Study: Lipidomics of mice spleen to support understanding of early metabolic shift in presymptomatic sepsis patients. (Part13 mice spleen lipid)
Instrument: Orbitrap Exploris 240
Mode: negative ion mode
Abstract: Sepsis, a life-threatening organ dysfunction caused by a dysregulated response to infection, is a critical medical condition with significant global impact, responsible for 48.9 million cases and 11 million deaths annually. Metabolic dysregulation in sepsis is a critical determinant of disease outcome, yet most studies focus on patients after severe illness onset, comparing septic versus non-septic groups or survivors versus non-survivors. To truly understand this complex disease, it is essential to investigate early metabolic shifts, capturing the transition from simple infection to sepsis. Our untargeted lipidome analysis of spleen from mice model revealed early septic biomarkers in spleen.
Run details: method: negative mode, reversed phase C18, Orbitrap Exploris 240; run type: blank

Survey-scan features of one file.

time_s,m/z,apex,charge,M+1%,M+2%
28,227.494,1.6e5,-,-,-
32,221.842,7.5e5,-,-,-
32,257.819,3.9e5,-,-,-
32,255.822,3.8e5,-,-,-
32,259.816,1.5e5,-,-,-
32,303.939,1.5e5,-,-,-
32,223.840,1.4e5,-,-,-
32,492.109,1.0e5,-,-,-
32,341.913,1.0e5,-,-,-
32,390.870,1.0e5,-,-,-
32,339.915,9.2e4,-,-,-
32,263.889,8.7e4,-,-,-
32,494.106,7.9e4,-,-,-
32,265.850,7.2e4,-,-,-
32,220.845,6.7e4,-,-,-
33,230.843,4.5e5,-,-,-
33,242.852,3.7e5,-,-,-
33,252.927,1.7e5,-,-,-
33,231.932,1.6e5,-,-,-
33,362.875,1.0e5,-,-,-
33,226.851,6.3e4,-,-,-
34,222.856,2.1e5,-,-,-
34,224.856,2.0e5,-,-,-
34,367.906,7.5e4,-,-,-
34,232.925,6.3e4,-,-,-
35,298.943,1.8e6,1,4,4
35,248.960,1.3e6,-,-,-
35,316.948,1.1e6,1,6,-
35,588.897,7.6e5,-,-,-
35,452.923,7.5e5,-,-,-
35,384.935,7.3e5,-,-,-
35,520.910,7.3e5,-,-,-
35,582.881,4.9e5,1,13,-
35,656.885,4.6e5,-,-,-
35,514.893,4.1e5,1,12,-
35,650.868,3.7e5,1,10,-
35,724.872,3.2e5,-,-,-
35,718.856,2.7e5,-,-,-
35,306.919,1.7e5,-,-,-
35,510.881,1.3e5,-,-,-
35,238.932,1.2e5,-,-,-
35,294.953,1.1e5,1,19,-
35,922.817,1.1e5,-,-,-
35,394.891,9.1e4,-,-,-
35,442.894,8.5e4,-,-,-
35,374.906,8.2e4,-,-,-
35,782.831,8.2e4,-,-,-
35,572.851,7.6e4,-,-,-
35,604.870,7.4e4,-,-,-
35,640.839,7.2e4,-,-,-
35,666.841,6.8e4,-,-,-
35,634.890,6.6e4,-,-,-
35,265.951,6.6e4,-,-,-
35,672.859,6.2e4,-,-,-
35,708.826,6.1e4,-,-,-
35,566.903,5.9e4,-,-,-
36,378.918,5.5e5,1,7,-
36,310.931,3.5e5,-,-,-
36,446.906,3.3e5,1,6,-
36,362.941,1.5e5,-,-,-
36,780.826,8.8e4,-,-,-
36,284.968,7.9e4,-,-,-
36,217.033,7.8e4,-,-,-
36,848.814,6.1e4,-,-,-
36,402.884,6.0e4,-,-,-
36,254.917,6.0e4,-,-,-
36,371.901,5.8e4,-,-,-
36,242.943,4.7e5,1,5,-
36,644.851,1.7e5,1,9,-
36,226.966,1.2e5,1,17,-
36,397.889,1.1e5,-,-,-
36,712.838,1.1e5,-,-,-
36,279.011,7.7e4,-,-,-
36,598.854,6.8e4,-,-,-
37,282.989,1.6e5,-,-,-
37,576.864,1.6e5,-,-,-
37,225.008,8.5e4,-,-,-
37,368.889,7.6e4,-,-,-
38,508.876,1.8e5,-,-,-
38,447.134,7.1e4,-,-,-
38,222.985,6.3e4,-,-,-
38,706.821,6.2e4,-,-,-
39,311.002,1.4e5,-,-,-
39,387.000,6.9e4,-,-,-
40,281.010,3.9e5,1,10,-
40,357.007,2.4e5,-,-,-
40,299.934,1.1e5,-,-,-
40,329.927,1.1e5,-,-,-
40,375.932,1.1e5,-,-,-
40,638.833,9.7e4,-,-,-
40,309.963,8.9e4,-,-,-
40,242.176,6.6e4,-,-,-
40,215.129,7.7e4,-,-,-
40,289.905,6.9e4,-,-,-
40,365.903,6.0e4,-,-,-
42,413.974,1.1e5,-,-,-
42,229.144,7.8e4,-,-,-
43,385.021,3.1e5,1,23,-
43,403.945,2.3e5,1,31,59
43,323.884,8.0e4,-,-,-
43,297.047,1.5e5,1,18,-
43,431.027,1.2e5,-,-,-
43,449.951,7.0e4,-,-,-
44,232.764,2.0e5,-,-,-
45,363.924,6.8e5,1,19,69
45,230.766,1.4e5,-,-,-
45,367.918,1.1e5,-,-,-
45,396.959,8.2e4,-,-,-
45,328.956,8.0e4,-,-,-
45,433.964,7.4e4,-,-,-
45,243.160,7.0e4,-,-,-
45,355.028,3.0e6,1,19,11
45,373.953,2.0e6,1,21,43
45,383.982,1.1e6,1,22,10
45,371.958,1.2e5,-,-,-
45,423.935,8.8e4,-,-,-
45,377.947,7.3e4,-,-,-
45,399.036,6.9e4,-,-,-
45,381.986,6.5e4,-,-,-
46,265.148,1.3e5,-,-,-
46,310.870,8.2e4,-,-,-
47,293.176,2.4e6,1,19,2
47,236.105,6.7e5,1,15,-
47,221.155,3.5e5,1,20,-
47,418.040,3.1e5,1,21,71
47,409.144,2.1e5,-,-,-
47,428.069,1.3e5,-,-,-
47,361.163,1.2e5,-,-,-
47,438.098,8.4e4,-,-,-
47,423.134,7.6e4,-,-,-
47,378.858,6.5e4,-,-,-
48,454.017,6.4e4,-,-,-
48,456.014,5.9e4,-,-,-
49,505.045,9.7e4,-,-,-
49,371.066,7.7e4,1,37,-
49,513.941,5.9e4,-,-,-
49,401.034,2.7e5,1,18,-
49,459.040,2.4e5,1,32,24
49,477.964,2.3e5,1,29,51
49,487.993,1.6e5,1,44,28
49,419.959,6.4e4,-,-,-
51,309.174,7.9e4,-,-,-
51,461.000,9.6e4,-,-,-
53,429.047,2.0e6,1,26,15
53,447.972,1.7e6,1,28,43
53,458.001,7.6e5,1,34,19
53,437.943,5.6e5,1,30,87
53,445.976,1.1e5,-,-,-
53,451.966,1.1e5,-,-,-
53,470.978,8.1e4,-,-,-
53,497.954,7.7e4,-,-,-
53,441.937,1.0e5,1,32,-
53,271.007,5.9e4,-,-,-
53,473.054,5.9e4,-,-,-
55,299.002,2.2e5,-,-,-
57,321.904,1.1e5,-,-,-
58,502.859,1.6e5,-,-,-
58,632.817,7.7e4,-,-,-
59,551.983,1.5e5,1,35,66
59,533.058,1.4e5,1,40,26
59,562.012,1.3e5,1,41,28
60,233.155,2.0e5,1,19,-
60,252.997,9.6e4,-,-,-
61,429.047,4.5e5,1,24,14
61,437.943,1.8e5,1,28,62
61,564.830,5.9e4,-,-,-
61,314.079,5.9e4,-,-,-
62,210.950,7.6e5,-,-,-
62,208.977,5.9e4,-,-,-
64,503.066,1.8e6,1,37,21
64,304.914,8.5e5,1,7,3
64,511.962,7.9e5,1,32,82
64,515.956,1.6e5,1,39,-
64,571.973,7.2e4,-,-,-
64,544.997,7.1e4,-,-,-
64,534.968,6.9e4,-,-,-
64,203.074,6.9e4,-,-,-
65,521.991,1.4e6,1,36,48
65,532.019,5.7e5,1,39,24
65,489.014,9.3e4,1,28,-
65,519.995,9.0e4,-,-,-
65,582.003,6.3e4,-,-,-
65,586.820,6.1e4,-,-,-
66,418.894,6.0e4,-,-,-
69,256.955,6.7e5,-,-,-
69,700.804,6.5e4,-,-,-
73,607.077,1.2e5,1,34,30
73,636.031,8.6e4,1,44,35
74,626.002,1.1e5,1,43,58
76,369.207,6.4e4,-,-,-
77,322.887,7.2e4,-,-,-
83,563.033,1.2e5,1,43,-
84,703.348,7.5e4,-,-,-
85,573.390,1.6e6,1,34,5
85,572.384,1.3e5,-,-,-
85,581.957,1.0e5,1,42,53
85,641.377,7.9e4,-,-,-
85,577.085,1.7e6,1,43,26
85,596.009,9.9e5,1,42,59
85,585.981,6.8e5,1,41,94
